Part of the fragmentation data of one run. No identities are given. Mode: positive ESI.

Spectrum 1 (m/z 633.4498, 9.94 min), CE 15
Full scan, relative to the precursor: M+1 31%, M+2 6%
LARGE [over 30%] | 158.966; 184.889; 247.199; 353.058; 515.393; 633.445
MEDIUM [5 to 30%] | 114.893; 122.923; 176.066; 202.972; 204.091; 216.835; 226.951; 227.953; 233.979; 248.869; 262.258; 294.933; 298.959; 323.126; 337.012; 395.887; 444.712; 446.392; 491.759; 496.832; 525.031; 545.206; 554.163; 566.975; 567.056; 595.346; 601.260; 601.282; 605.117; 607.438

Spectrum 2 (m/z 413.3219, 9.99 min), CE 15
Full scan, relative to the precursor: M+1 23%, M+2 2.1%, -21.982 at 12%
LARGE [over 30%] | 413.318; 413.328
MEDIUM [5 to 30%] | 109.101; 132.102; 147.855; 194.087; 194.959; 203.101; 224.833; 236.975; 244.891; 248.993; 274.332; 284.001; 300.927; 309.164; 321.271; 326.382; 336.021; 345.236; 354.179; 366.697; 377.901; 392.099; 399.106
SMALL [up to 5%] | 149.094; 232.245; 307.189; 356.026

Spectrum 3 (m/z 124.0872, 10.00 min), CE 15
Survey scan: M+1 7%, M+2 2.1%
LARGE [over 30%] | 124.074; 124.087

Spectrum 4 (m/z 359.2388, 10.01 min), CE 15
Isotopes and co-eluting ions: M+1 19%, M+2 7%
LARGE [over 30%] | 359.239
MEDIUM [5 to 30%] | 119.087; 242.094; 304.195
SMALL [up to 5%] | 158.146; 175.985; 176.073; 199.136; 224.027; 246.149; 255.157; 257.211; 260.202; 302.153; 322.651; 327.683; 339.164

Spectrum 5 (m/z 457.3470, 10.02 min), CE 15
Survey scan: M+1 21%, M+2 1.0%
LARGE [over 30%] | 184.887; 457.350
MEDIUM [5 to 30%] | 185.889; 198.869; 201.053; 204.173; 207.204; 224.027; 252.876; 304.859; 311.293; 316.079; 317.393; 331.186; 342.123; 356.213; 409.401; 415.156; 422.329

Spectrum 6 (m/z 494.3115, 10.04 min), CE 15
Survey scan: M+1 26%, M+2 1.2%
LARGE [over 30%] | 494.308
MEDIUM [5 to 30%] | 125.869; 164.081; 179.112; 186.928; 211.877; 223.785; 226.948; 247.263; 248.261; 249.222; 250.214; 263.242; 278.223; 280.843; 291.067; 292.316; 304.031; 307.151; 312.335; 343.135; 366.101; 383.771; 389.089; 394.242; 394.796; 407.769; 416.414; 417.358; 417.731; 429.471; 431.902; 440.157; 459.896; 470.845; 487.104

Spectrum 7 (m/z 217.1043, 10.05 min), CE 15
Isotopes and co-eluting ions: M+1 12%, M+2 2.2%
LARGE [over 30%] | 107.057; 119.087; 130.067; 132.067; 134.071; 143.075; 147.066; 147.092; 148.110; 163.030; 177.050; 191.106; 197.105; 197.914; 199.088; 217.103
MEDIUM [5 to 30%] | 132.078; 149.118; 172.072; 177.152; 197.117; 203.086

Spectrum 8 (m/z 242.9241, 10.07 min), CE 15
LARGE [over 30%] | 147.119; 148.088; 172.114; 173.084; 185.092; 197.806; 200.064; 216.139; 220.144
MEDIUM [5 to 30%] | 120.063; 129.972; 160.046; 161.094; 183.089; 186.886; 198.102; 200.114; 200.121; 214.156

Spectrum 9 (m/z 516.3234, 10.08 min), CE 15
LARGE [over 30%] | 142.939; 159.966; 185.888; 193.986; 253.088; 268.853; 299.119; 306.126; 312.123; 315.192; 355.155; 403.405; 416.223; 427.197; 468.843; 474.323; 501.172; 516.325
MEDIUM [5 to 30%] | 252.874; 429.168

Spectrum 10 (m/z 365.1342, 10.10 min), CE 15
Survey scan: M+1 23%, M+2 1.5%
LARGE [over 30%] | 107.866; 139.983; 145.084; 185.801; 187.928; 195.167; 201.957; 204.201; 211.012; 213.899; 216.203; 219.899; 221.913; 238.095; 261.230; 263.018; 266.330; 269.776; 279.758; 279.956; 282.097; 290.718; 296.285; 298.290; 300.914; 304.174; 305.130; 314.950; 325.755; 328.230; 331.676; 339.666; 343.026; 344.393; 357.015; 365.132

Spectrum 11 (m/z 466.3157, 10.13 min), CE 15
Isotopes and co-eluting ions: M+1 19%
LARGE [over 30%] | 466.316
MEDIUM [5 to 30%] | 112.895; 175.059; 184.893; 185.081; 204.058; 226.207; 232.813; 253.180; 266.880; 300.882; 301.306; 303.055; 327.233; 343.126; 366.774; 377.299; 377.391; 394.149; 398.802; 400.947; 407.141; 409.266; 445.271

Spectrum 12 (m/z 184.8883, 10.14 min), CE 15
LARGE [over 30%] | 117.066; 130.053; 131.073; 131.089; 132.070; 146.095; 172.086

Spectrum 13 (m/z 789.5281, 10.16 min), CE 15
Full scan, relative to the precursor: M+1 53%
LARGE [over 30%] | 136.957; 158.968; 178.973; 215.064; 216.015; 245.232; 267.233; 273.222; 274.989; 284.853; 319.014; 358.776; 381.107; 381.204; 404.802; 416.770; 424.856; 441.089; 444.689; 452.016; 453.355; 457.913; 485.367; 501.852; 568.821; 570.407; 608.894; 611.242; 639.541; 645.495; 646.999; 658.552; 675.515; 731.550; 785.702; 789.526

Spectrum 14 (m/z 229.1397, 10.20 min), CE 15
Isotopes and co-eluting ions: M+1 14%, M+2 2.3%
LARGE [over 30%] | 118.009; 154.065; 156.055; 158.096; 186.128; 189.125; 229.140
MEDIUM [5 to 30%] | 105.046; 106.063; 109.073; 123.091; 145.079; 146.088; 161.084; 173.002; 173.105; 174.101; 189.139; 212.238; 214.121; 215.129

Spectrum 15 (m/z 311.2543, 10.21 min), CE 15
LARGE [over 30%] | 149.132; 183.102; 184.887; 258.139; 268.269; 294.291; 296.224
MEDIUM [5 to 30%] | 184.893

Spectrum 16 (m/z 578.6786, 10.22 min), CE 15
LARGE [over 30%] | 164.925; 200.861; 234.811; 255.231; 258.818; 304.229; 314.959; 321.707; 337.783; 338.838; 360.185; 366.929; 368.922; 382.816; 409.260; 496.027; 505.883; 513.216; 529.325; 531.356; 535.430; 538.676; 563.974; 565.911
MEDIUM [5 to 30%] | 118.997; 128.957; 239.034; 244.887; 256.243; 400.428; 430.243; 444.815

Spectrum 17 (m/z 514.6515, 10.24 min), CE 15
LARGE [over 30%] | 106.951; 158.963; 164.991; 188.012; 195.003; 200.777; 218.966; 219.214; 225.121; 232.073; 242.210; 244.952; 248.128; 281.121; 300.041; 308.953; 314.926; 328.749; 331.171; 336.176; 353.742; 359.669; 363.800; 374.966; 379.039; 382.380; 395.862; 414.833; 425.517; 432.770; 476.164; 481.000; 492.195; 499.686; 504.509; 509.364

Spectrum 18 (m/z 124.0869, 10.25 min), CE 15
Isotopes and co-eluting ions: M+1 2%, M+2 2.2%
LARGE [over 30%] | 108.062; 124.087

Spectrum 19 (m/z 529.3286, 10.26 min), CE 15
LARGE [over 30%] | 106.951; 113.942; 122.923; 140.072; 173.032; 176.001; 183.829; 184.127; 184.890; 200.867; 232.976; 238.810; 239.182; 242.926; 258.164; 293.020; 316.066; 324.891; 324.955; 328.161; 331.214; 340.154; 342.169; 347.914; 375.197; 395.190; 411.119; 487.162; 521.752
MEDIUM [5 to 30%] | 156.902; 257.015; 287.149; 329.712; 394.878; 421.748; 487.208

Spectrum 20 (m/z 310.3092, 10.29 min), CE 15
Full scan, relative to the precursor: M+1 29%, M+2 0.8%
LARGE [over 30%] | 105.070; 121.076; 127.049; 147.080; 178.095; 184.889; 185.888; 194.095; 195.108; 195.997; 213.117; 218.024; 221.136; 224.120; 230.134; 239.153; 243.095; 245.106; 247.854; 250.077; 256.174

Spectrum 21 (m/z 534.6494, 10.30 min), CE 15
LARGE [over 30%] | 124.925; 128.956; 135.003; 147.065; 149.046; 178.969; 183.999; 192.036; 200.863; 224.065; 226.911; 260.092; 261.966; 281.051; 310.948; 311.074; 317.244; 324.324; 334.196; 335.195; 338.842; 340.351; 340.994; 368.306; 386.180; 399.183; 416.043; 489.194
MEDIUM [5 to 30%] | 122.926; 270.250; 301.043; 332.218; 354.828; 400.050; 497.303; 503.101

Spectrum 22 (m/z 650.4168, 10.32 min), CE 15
LARGE [over 30%] | 650.418
SMALL [up to 5%] | 109.139; 134.964; 179.856; 227.153; 277.327; 279.268; 289.976; 348.851; 351.154; 359.972; 408.809; 423.850; 435.222; 464.733; 466.903; 471.800; 507.148; 526.928; 548.677; 559.457; 595.838; 614.479

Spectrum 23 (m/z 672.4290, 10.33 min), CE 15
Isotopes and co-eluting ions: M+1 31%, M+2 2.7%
LARGE [over 30%] | 672.432
SMALL [up to 5%] | 114.893; 184.895; 226.949; 305.929; 319.148; 352.909; 362.237; 364.741; 364.929; 374.299; 422.853; 424.865; 433.390; 447.820; 457.104; 461.341; 489.136; 490.712; 507.380; 511.063; 516.956; 549.273; 558.847; 579.971; 580.812; 611.324; 611.839; 614.805; 616.371; 616.589; 630.412; 637.888; 658.640; 667.009; 670.332

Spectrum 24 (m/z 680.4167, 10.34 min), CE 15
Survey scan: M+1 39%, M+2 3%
LARGE [over 30%] | 680.420
MEDIUM [5 to 30%] | 128.954; 147.066; 158.968; 200.932; 207.030; 308.953; 311.297; 312.285; 322.737; 323.221; 328.194; 344.993; 388.074; 410.764; 410.806; 424.759; 435.238; 435.279; 435.680; 472.082; 480.867; 484.266; 500.986; 504.990; 521.819; 543.992; 551.304; 588.031; 615.925; 627.193; 631.445; 639.986; 650.420; 650.431; 650.908

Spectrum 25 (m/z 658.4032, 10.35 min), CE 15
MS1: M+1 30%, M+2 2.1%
LARGE [over 30%] | 628.397; 658.396; 658.409
MEDIUM [5 to 30%] | 184.886; 192.033; 198.209; 342.797; 377.876; 385.772; 386.263; 408.721; 426.067; 489.281; 489.346; 544.759; 606.555; 609.509
SMALL [up to 5%] | 224.030; 226.951; 231.058; 252.879; 302.803; 303.053; 358.784; 370.772; 396.253; 451.078; 460.193; 503.568; 536.077; 578.664; 578.836; 589.408; 591.182; 595.838; 598.824

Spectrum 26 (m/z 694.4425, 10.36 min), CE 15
LARGE [over 30%] | 311.290; 628.392; 694.451
MEDIUM [5 to 30%] | 112.897; 158.029; 158.963; 171.987; 178.991; 200.862; 206.139; 217.834; 218.963; 236.958; 240.001; 258.076; 305.094; 312.303; 338.830; 345.143; 353.898; 365.048; 386.895; 414.989; 436.246; 439.161; 446.730; 474.866; 490.726; 512.829; 518.158; 543.164; 562.096; 582.349; 582.690; 610.934; 650.910

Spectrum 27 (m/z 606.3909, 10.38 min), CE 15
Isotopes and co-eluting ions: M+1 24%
LARGE [over 30%] | 606.390
SMALL [up to 5%] | 124.966; 144.142; 185.046; 228.069; 241.089; 242.194; 291.034; 307.233; 334.878; 338.420; 348.331; 351.746; 355.062; 355.072; 367.848; 374.189; 383.205; 384.888; 412.202; 417.754; 444.061; 467.220; 467.306; 475.762; 483.199; 501.317; 505.354; 518.181; 531.083; 533.682; 543.857; 544.157; 545.777; 584.767; 590.059

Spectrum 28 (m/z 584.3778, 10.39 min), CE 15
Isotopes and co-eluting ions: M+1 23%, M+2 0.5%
LARGE [over 30%] | 584.378
SMALL [up to 5%] | 109.029; 395.308; 479.489; 484.494; 515.734; 533.113; 542.792; 551.244; 562.322; 581.448

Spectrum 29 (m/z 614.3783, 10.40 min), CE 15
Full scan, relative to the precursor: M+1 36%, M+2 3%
LARGE [over 30%] | 584.376; 614.381
MEDIUM [5 to 30%] | 106.951; 120.988; 122.926; 124.922; 147.065; 150.977; 158.967; 175.034; 202.936; 216.838; 216.918; 226.951; 240.878; 242.856; 286.070; 301.136; 310.083; 322.843; 326.863; 326.888; 355.075; 376.831; 474.104; 500.693; 505.870; 526.963; 545.142; 549.401; 560.818; 564.323; 565.935; 572.408; 584.888; 589.890

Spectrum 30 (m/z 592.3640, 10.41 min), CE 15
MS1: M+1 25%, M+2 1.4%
LARGE [over 30%] | 232.897; 562.357; 562.368; 563.162; 592.369
MEDIUM [5 to 30%] | 112.897; 120.006; 135.003; 192.104; 205.007; 252.964; 263.938; 271.078; 281.183; 282.302; 283.265; 284.844; 285.820; 320.861; 321.143; 321.384; 341.895; 346.863; 355.071; 355.199; 371.846; 372.440; 374.785; 381.377; 388.852; 437.030; 442.219; 473.027; 503.386; 526.440; 570.010

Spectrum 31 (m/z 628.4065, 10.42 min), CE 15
LARGE [over 30%] | 139.914; 200.916; 206.025; 226.951; 254.857; 331.367; 376.161; 424.904; 504.308; 545.202; 561.361; 562.367; 562.869; 597.381; 598.386; 620.055
MEDIUM [5 to 30%] | 152.023; 158.960; 173.083; 184.867; 200.861; 233.814; 261.016; 273.031; 341.030; 460.457; 548.413; 597.400; 598.867; 628.407

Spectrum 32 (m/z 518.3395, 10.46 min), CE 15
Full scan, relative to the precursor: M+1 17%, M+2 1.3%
LARGE [over 30%] | 518.338
SMALL [up to 5%] | 113.003; 128.978; 137.113; 152.043; 157.815; 160.902; 169.887; 171.850; 182.082; 184.886; 191.975; 200.863; 252.302; 265.822; 268.313; 269.775; 281.212; 285.994; 301.731; 316.367; 322.910; 348.256; 349.092; 360.972; 364.759; 368.141; 374.892; 382.000; 427.657; 439.095; 472.749; 478.899; 495.217; 508.986; 515.149

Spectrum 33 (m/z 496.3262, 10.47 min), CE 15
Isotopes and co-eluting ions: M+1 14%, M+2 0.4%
LARGE [over 30%] | 496.326
SMALL [up to 5%] | 133.867; 139.904; 158.962; 184.890; 240.770; 275.945; 283.191; 291.080; 311.254; 324.250; 326.002; 327.969; 337.765; 358.762; 369.973; 371.275; 376.199; 387.427; 402.184; 429.516; 434.076; 440.207; 441.727; 441.818; 442.177; 449.028; 449.425; 449.459; 451.305; 455.354; 458.011; 468.025; 470.376; 477.848; 486.184

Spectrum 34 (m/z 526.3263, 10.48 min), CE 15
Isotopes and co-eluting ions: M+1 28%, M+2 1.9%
LARGE [over 30%] | 103.014; 172.174; 213.061; 227.204; 275.115; 286.711; 337.180; 346.851; 459.162; 462.310; 471.339; 482.261; 496.322
MEDIUM [5 to 30%] | 158.029; 184.888; 202.888; 303.028; 325.091; 325.208; 366.159; 373.231; 411.168; 430.212; 442.665; 444.294; 457.167; 466.503; 466.750; 511.368

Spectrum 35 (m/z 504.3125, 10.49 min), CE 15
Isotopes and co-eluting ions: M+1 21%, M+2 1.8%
LARGE [over 30%] | 106.952; 112.898; 116.048; 156.041; 158.965; 164.953; 166.128; 167.979; 174.006; 174.937; 183.995; 203.130; 225.896; 234.811; 235.166; 269.971; 282.046; 282.847; 284.829; 289.976; 293.925; 300.974; 301.363; 302.816; 342.817; 343.132; 365.135; 372.101; 378.055; 379.100; 394.224; 438.188; 465.293; 481.260

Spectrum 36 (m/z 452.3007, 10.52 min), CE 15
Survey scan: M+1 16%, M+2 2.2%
LARGE [over 30%] | 124.995; 321.916; 397.096; 413.264; 413.435; 452.301
MEDIUM [5 to 30%] | 129.169; 152.179; 160.877; 181.129; 183.187; 183.902; 190.048; 215.064; 230.872; 259.888; 282.043; 288.285; 289.759; 297.126; 313.905; 321.109; 325.302; 340.383; 367.845; 384.009; 388.974; 391.732; 393.888; 427.503; 428.525; 430.876; 438.838; 447.700; 448.033; 448.464

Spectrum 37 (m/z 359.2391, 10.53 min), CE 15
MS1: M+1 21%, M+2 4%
LARGE [over 30%] | 359.239
MEDIUM [5 to 30%] | 160.111
SMALL [up to 5%] | 119.084; 150.093; 157.103; 185.115; 195.975; 256.307; 268.297; 269.305; 284.263; 289.845; 300.211; 313.200; 315.132; 316.046; 345.940; 354.903

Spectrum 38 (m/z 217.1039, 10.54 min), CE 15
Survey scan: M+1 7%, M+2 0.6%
LARGE [over 30%] | 105.044; 117.072; 129.068; 132.082; 136.088; 137.109; 145.091; 146.097; 147.070; 149.092; 149.907; 160.099; 160.112; 182.854; 188.107; 217.107

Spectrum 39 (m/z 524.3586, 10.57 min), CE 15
LARGE [over 30%] | 524.354; 524.366
MEDIUM [5 to 30%] | 108.996; 117.020; 184.886; 205.014; 205.911; 213.014; 224.154; 229.898; 233.838; 249.908; 277.295; 291.849; 311.830; 312.150; 330.045; 330.162; 333.900; 384.254; 397.714; 403.735; 404.656; 435.156; 437.065; 444.492; 469.023; 473.885; 482.781; 498.308; 500.881; 506.320; 509.396; 513.073; 517.011; 522.838

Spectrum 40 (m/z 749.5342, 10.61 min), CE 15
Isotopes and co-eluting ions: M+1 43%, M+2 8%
LARGE [over 30%] | 158.963; 174.942; 420.884; 458.928; 545.275; 604.514; 749.537
MEDIUM [5 to 30%] | 112.898; 123.941; 144.929; 148.958; 151.069; 216.925; 240.900; 258.903; 258.994; 269.044; 283.260; 299.087; 309.110; 352.811; 362.769; 408.418; 411.884; 417.057; 447.104; 475.292; 493.340; 500.822; 546.818; 594.713; 606.400; 609.357; 652.931; 681.295; 705.929

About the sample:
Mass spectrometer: Waters SYNAPT G2-S
